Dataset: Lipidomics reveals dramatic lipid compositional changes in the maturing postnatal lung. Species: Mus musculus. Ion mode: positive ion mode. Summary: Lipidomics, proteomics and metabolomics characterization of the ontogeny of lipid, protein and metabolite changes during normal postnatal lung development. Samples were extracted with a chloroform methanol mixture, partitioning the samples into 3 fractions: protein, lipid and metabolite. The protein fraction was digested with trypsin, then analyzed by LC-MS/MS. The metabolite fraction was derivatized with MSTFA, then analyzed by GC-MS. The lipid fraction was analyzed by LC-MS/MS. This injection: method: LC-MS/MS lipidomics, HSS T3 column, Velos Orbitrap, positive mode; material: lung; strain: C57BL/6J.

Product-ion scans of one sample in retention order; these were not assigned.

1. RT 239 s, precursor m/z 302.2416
287.1024(8) 285.1382(52) 284.1855(30)
274.0802(4) 267.2503(11) 266.1083(12)
261.8722(4) 260.0324(4) 258.9381(4)
258.0493(6) 257.2922(23) 256.3221(3)
244.2281(10) 242.9716(5) 242.0886(12)
239.1152(8) 223.8413(3) 213.0928(100)
211.1242(3) 199.1197(13) 192.0844(3)
189.9818(3)

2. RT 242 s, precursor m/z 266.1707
249.1170(24) 248.2219(100) 236.2162(4)
224.0945(10) 223.2531(11) 222.1750(7)
221.1652(9) 209.8981(5) 209.1426(52)
208.1353(6) 207.0495(51) 206.2059(21)
194.1776(6) 189.1849(8) 184.0118(4)
180.9252(6) 178.2235(7) 163.0927(6)
142.0371(6) 134.1271(8) 129.0482(5)
124.1023(5)

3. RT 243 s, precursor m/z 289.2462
280.1174(17) 273.1193(7) 272.1383(21)
271.2292(100) 262.9383(5) 253.1833(12)
246.2197(11) 244.1814(9) 243.1956(6)
231.1209(9) 230.1786(10) 229.1166(10)
228.2897(33) 227.0054(14) 226.2208(7)
211.1559(5) 204.9390(5) 177.1801(5)
176.0172(18) 161.0993(8) 109.0294(6)
106.0693(33)

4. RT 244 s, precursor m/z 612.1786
605.1570(52) 599.7087(19) 596.1401(21)
587.5038(13) 579.0662(18) 507.4186(10)
432.4047(14) 416.4355(12) 411.0104(25)
405.9904(14) 402.4164(19) 394.1563(28)
384.7279(12) 373.0665(12) 366.2808(18)
362.6890(17) 357.0078(100) 356.0444(40)
354.9392(90) 339.8780(18) 280.9699(13)
221.0670(11)

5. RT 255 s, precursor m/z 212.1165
195.1211(6) 194.1610(94) 193.1506(11)
180.7824(12) 180.1778(100) 177.0399(4)
175.1946(3) 166.2181(14) 156.1680(5)
154.8352(4) 153.1395(7) 152.0939(4)
142.9968(12) 141.0532(5) 138.1332(5)
136.1082(4) 129.0143(9) 124.1095(4)
110.1218(5)

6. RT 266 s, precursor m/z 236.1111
219.1384(11) 218.2139(19) 195.0041(7)
194.2191(3) 179.2256(6) 178.1857(3)
176.9822(2) 164.2013(6) 158.9852(100)
126.1184(3)

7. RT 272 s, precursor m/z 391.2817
374.1275(2) 373.1722(7) 347.1046(3)
328.1775(3) 316.0217(2) 279.0865(88)
261.2087(19) 166.9635(19) 148.9547(100)
113.1165(30) 71.0818(13)

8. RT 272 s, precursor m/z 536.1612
415.0339(37) 359.0258(17) 355.0668(3)
344.9739(24) 341.0154(6) 326.9646(2)
299.0595(100) 281.0490(51) 239.0927(6)
225.0414(4) 223.0619(9) 221.0827(9)
167.0542(16) 149.0438(49)

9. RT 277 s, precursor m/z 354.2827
337.1767(26) 336.2085(20) 319.1832(4)
312.9455(2) 309.1440(92) 295.0986(5)
294.0769(3) 291.0778(3) 267.0188(6)
222.1701(2) 211.1134(6) 179.0228(2)
175.8950(2) 175.0306(56) 103.0640(100)

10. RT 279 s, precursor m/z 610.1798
418.9917(9) 415.0341(11) 400.9814(10)
355.0673(100) 344.9733(6) 299.0592(22)
285.0074(33) 281.0489(10) 239.0928(17)
225.0415(3) 221.0824(25) 167.0539(6)
149.0436(14)

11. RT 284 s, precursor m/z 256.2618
239.1400(95) 238.2404(100) 229.0597(12)
228.1549(11) 226.1304(11) 220.2304(37)
215.9456(12) 213.0786(19) 199.1553(11)
197.0543(44) 187.1965(9) 182.2050(11)
180.7939(14) 180.0091(16) 175.9447(11)
170.0996(19) 164.0616(9) 159.0920(61)
138.1328(15) 131.0697(14) 126.9925(10)
114.9717(10)

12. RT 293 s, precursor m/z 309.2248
292.2186(7) 291.1389(77) 277.1910(8)
273.2254(10) 266.0924(7) 265.1698(8)
263.1958(5) 262.2939(6) 252.2990(5)
251.2883(30) 250.0381(6) 249.1118(24)
237.1758(4) 233.1871(29) 195.1104(7)
193.1810(5) 175.0755(90) 168.9832(4)
159.0711(6) 117.1348(100) 115.1092(10)
84.9870(5)
